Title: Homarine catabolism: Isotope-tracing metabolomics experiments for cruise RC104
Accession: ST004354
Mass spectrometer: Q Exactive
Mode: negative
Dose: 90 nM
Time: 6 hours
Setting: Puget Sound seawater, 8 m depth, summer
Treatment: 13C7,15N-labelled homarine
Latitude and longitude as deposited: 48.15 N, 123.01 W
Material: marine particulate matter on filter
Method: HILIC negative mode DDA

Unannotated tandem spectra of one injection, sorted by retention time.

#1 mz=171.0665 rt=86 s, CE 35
- ABUNDANT [>33%]: 96.9589,127.0752,144.0556,171.0669
- LESS ABUNDANT [8-33%]: 59.0125,65.0133,83.0488,89.0131,101.9494,105.0445,122.0504,124.8764,127.0185,129.0448,130.0403,152.9985,158.9677

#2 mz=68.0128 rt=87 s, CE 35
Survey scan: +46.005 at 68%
- ABUNDANT [>33%]: 68.0130
- LESS ABUNDANT [8-33%]: 50.0024
- LOW ABUNDANCE [<8%]: 53.9957,57.8828,61.1845,63.6951,65.9974

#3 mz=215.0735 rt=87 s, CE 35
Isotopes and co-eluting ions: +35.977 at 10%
- ABUNDANT [>33%]: 215.0735
- LESS ABUNDANT [8-33%]: 65.9570,66.9648,147.0998,149.1154
- LOW ABUNDANCE [<8%]: 66.9733,92.0494,93.0527,114.9350,116.9333,138.0385,139.0419,142.9963,143.9997,144.0081,158.0073,159.0107,169.1588

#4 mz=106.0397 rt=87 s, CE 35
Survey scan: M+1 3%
- ABUNDANT [>33%]: 106.0398
- LESS ABUNDANT [8-33%]: 64.0180,65.0133
- LOW ABUNDANCE [<8%]: 59.9953,79.0288

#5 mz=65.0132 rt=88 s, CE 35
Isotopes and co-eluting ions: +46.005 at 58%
- ABUNDANT [>33%]: 65.0133
- LOW ABUNDANCE [<8%]: 64.0054,64.9691

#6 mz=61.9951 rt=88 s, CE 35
- ABUNDANT [>33%]: 61.9871,61.9952
- LOW ABUNDANCE [<8%]: 60.9919

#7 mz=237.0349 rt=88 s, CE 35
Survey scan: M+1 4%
- ABUNDANT [>33%]: 237.0352
- LESS ABUNDANT [8-33%]: 79.9561,96.9589,153.0323,193.1341,197.0226,217.0288
- LOW ABUNDANCE [<8%]: 63.0099,78.9578,79.1015,80.9555,113.0195,133.0261,173.0384,173.1369,177.0161,178.0942,193.0475

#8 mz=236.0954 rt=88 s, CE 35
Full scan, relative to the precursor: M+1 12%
- ABUNDANT [>33%]: 79.9561,236.0952
- LESS ABUNDANT [8-33%]: 126.1276,172.1335
- LOW ABUNDANCE [<8%]: 177.0912,178.0947,192.1150

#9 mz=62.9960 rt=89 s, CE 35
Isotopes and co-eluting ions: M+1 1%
- ABUNDANT [>33%]: 62.9961

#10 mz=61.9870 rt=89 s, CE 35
- ABUNDANT [>33%]: 61.9871,61.9952
- LOW ABUNDANCE [<8%]: 60.9919

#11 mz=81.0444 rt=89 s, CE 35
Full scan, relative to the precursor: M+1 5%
- ABUNDANT [>33%]: 81.0446
- LESS ABUNDANT [8-33%]: 65.0133
- LOW ABUNDANCE [<8%]: 64.0180

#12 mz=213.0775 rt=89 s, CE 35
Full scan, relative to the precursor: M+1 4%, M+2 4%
- ABUNDANT [>33%]: 213.0780
- LESS ABUNDANT [8-33%]: 63.9612,64.9690,149.1155
- LOW ABUNDANCE [<8%]: 65.9684,66.9648,92.0493,93.0527,136.0427,137.0462,141.0005,142.0041,146.0965,147.0998,148.1122,156.0115,157.0153

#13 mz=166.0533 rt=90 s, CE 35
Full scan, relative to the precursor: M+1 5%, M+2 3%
- ABUNDANT [>33%]: 79.9561,166.0534
- LOW ABUNDANCE [<8%]: 80.9639

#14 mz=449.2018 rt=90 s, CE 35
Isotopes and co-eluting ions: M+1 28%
- ABUNDANT [>33%]: 83.0490
- LESS ABUNDANT [8-33%]: 81.0334,145.0497,233.1027,449.2032
- LOW ABUNDANCE [<8%]: 127.0390

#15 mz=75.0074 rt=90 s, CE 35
- ABUNDANT [>33%]: 75.0075
- LESS ABUNDANT [8-33%]: 59.9660
- LOW ABUNDANCE [<8%]: 50.0600,60.0042,72.1264,72.9920

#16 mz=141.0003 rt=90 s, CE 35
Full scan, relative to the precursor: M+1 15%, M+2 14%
- ABUNDANT [>33%]: 63.9612,74.9925,141.0005
- LESS ABUNDANT [8-33%]: 93.0331

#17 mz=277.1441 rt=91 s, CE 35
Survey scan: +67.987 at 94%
- ABUNDANT [>33%]: 121.0283,127.1117,134.0363,277.1447
- LESS ABUNDANT [8-33%]: 80.9640,107.0490,147.0078,151.0365,189.0923,229.0262,231.1907,233.0422,233.0812,233.1178,233.1543,249.0172
- LOW ABUNDANCE [<8%]: 78.9634,205.1590

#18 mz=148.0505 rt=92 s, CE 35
- ABUNDANT [>33%]: 92.0492,106.0397,146.0964,148.0506
- LESS ABUNDANT [8-33%]: 65.0132,65.9972,68.9667,72.0111,87.0021,87.0149

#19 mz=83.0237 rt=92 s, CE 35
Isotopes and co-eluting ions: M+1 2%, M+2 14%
- ABUNDANT [>33%]: 83.0238
- LESS ABUNDANT [8-33%]: 66.9580

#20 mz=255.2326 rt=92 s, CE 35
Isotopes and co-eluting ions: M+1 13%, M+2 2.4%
- ABUNDANT [>33%]: 255.2327
- LOW ABUNDANCE [<8%]: 216.0162

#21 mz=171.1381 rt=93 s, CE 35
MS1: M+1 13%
- ABUNDANT [>33%]: 171.1382
- LESS ABUNDANT [8-33%]: 152.9984
- LOW ABUNDANCE [<8%]: 59.0127,63.0228,65.0133,89.0133,96.9589,99.0802,102.9935,105.0446,106.0403,109.0282,127.0189,127.0754,127.1120,130.0400,144.0556,145.0514

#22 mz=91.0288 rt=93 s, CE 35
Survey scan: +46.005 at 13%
- ABUNDANT [>33%]: 91.0289
- LESS ABUNDANT [8-33%]: 50.0024,74.9895
- LOW ABUNDANCE [<8%]: 59.9660,64.0180,65.0133,72.0766,75.9610

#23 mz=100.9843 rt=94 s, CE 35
- ABUNDANT [>33%]: 56.9945,60.9919
- LESS ABUNDANT [8-33%]: 58.0286,60.9934,74.9926,83.1148,98.0718

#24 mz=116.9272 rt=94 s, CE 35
- ABUNDANT [>33%]: 116.9273
- LESS ABUNDANT [8-33%]: 99.9246
- LOW ABUNDANCE [<8%]: 72.0303,73.0282,90.0085,114.8783

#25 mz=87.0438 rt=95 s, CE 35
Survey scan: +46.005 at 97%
- ABUNDANT [>33%]: 87.0439
- LOW ABUNDANCE [<8%]: 78.9645,82.0061,83.0857

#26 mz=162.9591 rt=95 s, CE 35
- ABUNDANT [>33%]: 56.9945,118.9914,121.0508,122.9664
- LESS ABUNDANT [8-33%]: 82.0398,135.0805,136.0505,140.9771,162.9591
- LOW ABUNDANCE [<8%]: 120.0556,121.0396,142.9939

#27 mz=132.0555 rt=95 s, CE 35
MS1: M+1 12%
- ABUNDANT [>33%]: 67.0289,91.0289,105.0445,132.0557
- LESS ABUNDANT [8-33%]: 65.0133,77.0132,81.0446
- LOW ABUNDANCE [<8%]: 50.0025,75.9525,93.0000,94.9540,106.0399

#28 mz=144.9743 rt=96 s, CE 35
- ABUNDANT [>33%]: 118.0399
- LESS ABUNDANT [8-33%]: 77.0133,100.9248
- LOW ABUNDANCE [<8%]: 54.9867,70.8961,72.0953

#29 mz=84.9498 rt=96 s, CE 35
- ABUNDANT [>33%]: 84.9499
- LOW ABUNDANCE [<8%]: 68.9550

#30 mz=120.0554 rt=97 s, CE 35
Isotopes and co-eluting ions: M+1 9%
- ABUNDANT [>33%]: 120.0555
- LOW ABUNDANCE [<8%]: 55.9993,65.0132,65.9973,79.0288,93.0449,94.9147,105.0317,114.9363
